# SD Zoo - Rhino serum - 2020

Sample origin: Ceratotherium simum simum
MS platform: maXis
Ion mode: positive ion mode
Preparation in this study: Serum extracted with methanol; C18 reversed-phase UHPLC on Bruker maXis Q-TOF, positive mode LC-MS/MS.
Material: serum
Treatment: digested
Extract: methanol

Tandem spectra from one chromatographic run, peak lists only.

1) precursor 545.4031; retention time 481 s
Product m/z	Abundance
119.0871	8
169.0858	5
195.0991	3
197.0785	4
223.0968	4
253.1124	4
357.1563	3
487.2699	3
545.4016	100

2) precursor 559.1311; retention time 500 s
Product m/z	Abundance
123.0423	7
165.0510	4
181.0864	8
193.0839	4
196.8640	3
197.0800	4
209.0776	3
223.0629	6
225.0643	4
237.1085	6
253.0986	4
285.0124	3
295.1523	4
299.0610	5
301.0557	4
301.2099	3
311.1534	3
356.0741	4
357.0731	5
556.8495	3
557.2850	5
559.1294	100

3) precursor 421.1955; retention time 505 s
Product m/z	Abundance
121.1025	3
151.0735	2
163.0727	2
165.0446	4
165.1259	2
184.8879	2
191.0653	3
201.1286	3
237.1058	3
295.1568	2
336.0985	2
365.1435	2
373.2715	3
377.1782	2
391.1524	4
393.2000	12
394.2062	3
419.2815	3
421.1956	100

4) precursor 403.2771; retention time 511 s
Product m/z	Abundance
123.0433	9
137.0589	5
163.0344	8
164.0402	55
165.0481	100
166.0543	10
195.0637	5
347.1849	4
403.2781	93

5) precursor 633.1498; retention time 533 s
Product m/z	Abundance
123.0441	7
123.0820	4
137.0574	5
195.1005	3
197.0779	5
224.0602	3
225.0571	3
253.1367	3
267.1241	5
283.1126	3
285.1305	5
299.0630	3
329.1631	3
355.0671	5
357.0681	5
358.0760	4
361.0229	4
385.1733	3
631.3478	5
631.4545	4
633.1487	100

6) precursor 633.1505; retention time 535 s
Product m/z	Abundance
73.0467	2
123.0415	4
124.0487	2
163.0683	2
181.0803	2
195.0945	2
223.0617	2
251.1183	2
285.0052	2
287.0120	2
295.1525	2
299.0587	2
300.0670	3
301.0565	4
329.1616	4
329.2446	2
355.0738	6
356.0677	2
357.0677	6
359.0338	2
631.4079	2
633.1481	100

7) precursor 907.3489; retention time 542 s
Product m/z	Abundance
123.0415	2
209.0768	1
237.1120	2
329.1526	1
335.1865	1
484.2592	1
515.1896	1
907.3468	100

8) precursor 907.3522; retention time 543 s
Product m/z	Abundance
223.0932	2
267.1202	1
309.1309	2
323.1508	2
355.1723	1
369.1940	2
453.2122	2
587.5483	2
907.3495	100

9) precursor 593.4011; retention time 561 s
Product m/z	Abundance
101.0604	3
123.0415	7
153.0551	3
181.0811	4
193.0831	5
195.0998	4
197.0813	3
198.8636	3
209.0762	4
223.0933	3
235.1326	5
237.1103	8
251.1239	3
253.1064	3
253.1406	3
255.1213	5
295.1511	4
313.2379	5
481.2801	13
591.2480	3
591.4388	5
593.4019	100

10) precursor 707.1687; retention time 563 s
Product m/z	Abundance
121.0626	2
123.0413	3
195.0995	3
211.0951	2
223.0676	3
225.0699	2
237.1111	4
295.1535	3
299.0589	2
311.1501	3
329.1541	2
356.0673	3
357.0696	5
365.2015	2
367.1732	4
373.0939	4
425.2103	2
432.0871	2
441.2217	2
704.5342	2
705.3849	3
707.1684	100

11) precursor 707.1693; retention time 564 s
Product m/z	Abundance
123.0410	3
137.0572	2
197.0774	2
209.0789	2
223.0627	3
225.0627	2
237.1104	2
299.0646	2
300.0625	3
301.0602	2
323.1445	2
341.1537	2
355.0701	3
356.0715	3
357.0716	5
358.0714	3
359.0285	2
360.0304	2
381.1871	2
431.0890	2
705.3877	2
707.1693	100

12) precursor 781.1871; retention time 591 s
Product m/z	Abundance
123.0425	4
209.0785	2
221.1127	2
223.0671	3
237.1100	2
283.1152	2
285.0095	3
295.1533	2
299.0632	5
300.0634	2
301.0602	4
343.0154	2
355.0690	4
356.0671	5
357.0660	5
359.0345	2
360.0293	2
361.0265	4
369.1867	2
432.0851	2
779.5234	2
781.1864	100

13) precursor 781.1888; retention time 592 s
Product m/z	Abundance
181.0843	4
197.0828	3
223.0631	4
225.0531	3
237.1096	3
251.1250	3
253.1001	3
271.1166	3
285.0068	3
293.1373	3
299.0645	4
329.1586	3
341.0189	3
355.0719	7
356.0699	6
357.0652	4
360.0284	4
361.0323	3
369.1907	3
371.1059	2
385.1840	3
781.1887	100

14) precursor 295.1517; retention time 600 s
Product m/z	Abundance
90.9774	4
123.0423	13
165.0500	6
165.0902	4
177.0893	6
179.0685	93
180.0720	12
181.0849	6
195.0998	13
209.0819	6
221.1134	9
223.0941	8
235.0943	20
235.1274	15
236.1001	8
237.1096	100
238.1132	11
293.1365	18
293.1696	5
295.1512	24

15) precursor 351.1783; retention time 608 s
Product m/z	Abundance
123.0402	17
132.9858	6
179.0683	20
179.1058	11
181.0824	10
193.0831	13
221.1143	11
223.0959	11
233.1149	8
235.0938	65
235.1301	11
236.0960	11
237.1101	19
251.1241	10
263.0881	5
291.1195	11
291.1492	8
293.1357	100
294.1365	15
295.1443	11
349.1949	20
351.1745	61

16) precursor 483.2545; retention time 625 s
Product m/z	Abundance
121.0612	22
123.0403	61
137.0557	21
163.0717	17
164.0799	18
179.0675	29
181.0812	44
193.0829	31
195.1009	45
209.0779	35
235.1280	31
237.1092	100
251.1244	19
267.1180	25
291.1591	18
293.1365	17
295.1503	63
309.1649	16
351.1785	27
353.1944	24
481.2415	37
483.2587	28

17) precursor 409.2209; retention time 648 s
Product m/z	Abundance
123.0438	42
165.0546	15
179.0683	69
179.1051	26
193.0830	25
195.0997	26
209.0802	21
221.1137	19
223.0952	34
237.1101	100
265.1066	14
277.1407	21
279.1563	19
293.1351	31
293.1722	16
295.1543	15
335.1815	22
349.1969	20
351.1761	45
407.2033	35
407.2358	24
409.2215	66

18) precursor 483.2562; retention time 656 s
Product m/z	Abundance
123.0418	77
137.0570	30
163.0771	18
177.0891	32
179.0658	21
181.0832	58
193.0839	23
195.1000	37
197.0782	23
207.1017	19
209.0773	24
221.1141	18
223.0951	34
235.1299	38
237.1100	100
251.1288	28
255.1249	21
293.1728	17
295.1500	44
351.1768	26
353.1932	20
481.2563	36

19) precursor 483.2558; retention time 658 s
Product m/z	Abundance
121.0622	16
123.0415	65
137.0573	28
179.0681	41
179.1041	23
181.0821	53
193.0851	25
195.1002	35
197.0771	19
209.0773	38
221.1154	18
223.0938	19
235.1304	40
237.1100	100
251.1242	29
253.1402	25
267.1217	21
293.1354	20
295.1509	39
353.1951	19
481.2677	31
483.2600	40

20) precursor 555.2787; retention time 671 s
Product m/z	Abundance
123.0405	99
137.0549	28
163.0742	28
179.0669	73
181.0826	100
193.0849	51
195.0988	31
197.0773	35
209.0809	31
211.0945	30
221.1146	34
223.0965	36
235.1298	29
237.1095	72
251.1285	42
255.1212	35
293.1345	28
295.1507	57
311.1440	29
552.6396	38
553.2932	41
555.2800	34

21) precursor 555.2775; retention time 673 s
Product m/z	Abundance
123.0419	100
137.0569	24
158.9632	21
163.0708	34
179.0678	22
181.0833	44
193.0838	39
195.1001	49
209.0782	34
223.0919	24
226.9516	20
235.1295	31
237.1088	65
251.1246	48
253.1059	20
255.1208	22
293.1405	23
293.1755	23
295.1518	75
365.1909	27
552.6327	28
553.2937	41

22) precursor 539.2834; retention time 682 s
Product m/z	Abundance
123.0414	11
179.0679	5
181.0831	6
193.0834	5
195.0979	7
197.0788	3
235.1319	5
237.1085	11
251.1272	6
253.1416	4
281.2953	13
282.2794	100
283.2832	20
293.1366	4
295.1521	8
299.3065	14
300.3093	4
307.1506	4
351.1752	4
409.2200	4
537.2609	5
539.2785	9

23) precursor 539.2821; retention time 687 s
Product m/z	Abundance
123.0411	24
137.0573	14
179.0664	13
181.0820	25
193.0840	12
195.0993	15
197.0790	9
209.0778	13
223.0961	8
235.1305	14
237.1113	29
251.1258	13
267.1218	11
279.1578	9
281.2953	15
282.2800	100
283.2811	20
295.1522	21
299.3061	17
351.1786	11
537.2570	10
537.3052	10

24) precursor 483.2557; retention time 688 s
Product m/z	Abundance
123.0421	55
137.0564	28
179.0682	32
181.0840	42
193.0826	20
195.0984	37
223.0940	21
235.1301	34
237.1096	100
238.1185	14
251.1261	24
267.1207	14
279.1571	15
293.1344	17
295.1520	36
309.1640	19
311.1492	16
351.1768	18
353.1924	16
481.2453	33
481.2744	27
483.2546	28

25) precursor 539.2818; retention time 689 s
Product m/z	Abundance
123.0419	40
177.0887	16
179.0691	20
181.0822	24
193.0828	27
195.1003	51
197.0773	17
209.0773	17
235.1308	18
237.1101	48
251.1264	23
267.1224	18
279.1238	17
282.2804	100
283.2816	32
293.1372	24
295.1520	37
299.3052	32
309.1350	18
537.2659	20
537.2933	21
539.2849	19

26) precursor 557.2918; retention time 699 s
Product m/z	Abundance
90.9764	38
123.0417	100
137.0565	55
158.9631	45
177.0882	44
179.0654	40
181.0822	72
193.0830	37
195.0977	47
197.0761	33
209.0799	42
216.9218	33
223.0929	51
226.9508	33
235.1276	37
237.1100	93
251.1261	50
253.1384	39
295.1507	63
311.1473	46
369.1877	45
557.2928	32

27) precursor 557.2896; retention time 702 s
Product m/z	Abundance
123.0413	98
137.0577	58
158.9629	44
165.0530	33
177.0902	30
179.0671	29
181.0846	84
193.0832	67
195.0976	73
197.0795	66
226.9539	52
235.1318	44
237.1094	100
251.1245	51
253.1024	41
267.1234	31
293.1375	27
295.1539	54
311.1474	37
353.1915	28
555.2833	48
557.2954	38

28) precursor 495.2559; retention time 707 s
Product m/z	Abundance
123.0414	100
137.0571	31
158.9637	24
177.0877	20
179.0667	26
181.0834	28
193.0825	54
195.0994	35
197.0799	20
209.0785	33
211.0926	20
223.0926	28
235.1325	19
237.1111	60
251.0879	21
251.1254	23
265.1105	19
293.1343	19
295.1504	42
493.2351	23
493.2794	18
495.2578	39

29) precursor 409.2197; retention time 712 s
Product m/z	Abundance
123.0409	30
177.0894	19
179.0674	73
179.1039	24
181.0838	19
193.0848	19
195.0988	18
205.0446	18
209.0773	24
223.0943	42
235.1306	15
237.1116	100
251.1232	25
277.1406	15
293.1371	20
295.1523	19
335.1781	19
349.1636	17
351.1788	47
407.2011	23
407.2422	19
409.2181	52

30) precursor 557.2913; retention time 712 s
Product m/z	Abundance
121.0621	24
123.0415	85
137.0594	30
158.9648	25
181.0839	63
193.0835	53
195.0998	63
197.0795	52
209.0793	49
223.0945	59
235.1308	28
237.1092	100
239.0909	23
251.1256	36
255.1201	27
293.1360	28
295.1533	53
297.1310	26
311.1450	39
351.1748	24
555.2859	37
557.2881	44

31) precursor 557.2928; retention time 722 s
Product m/z	Abundance
90.9770	25
123.0407	36
137.0578	41
158.9635	36
181.0841	100
195.1008	29
197.0780	24
209.0778	43
216.9232	37
223.0930	20
226.9530	33
237.1093	46
251.1269	38
293.1345	25
295.1523	46
311.1458	41
351.1773	24
367.1720	23
369.1884	19
555.2786	19
555.3163	32
557.2891	36
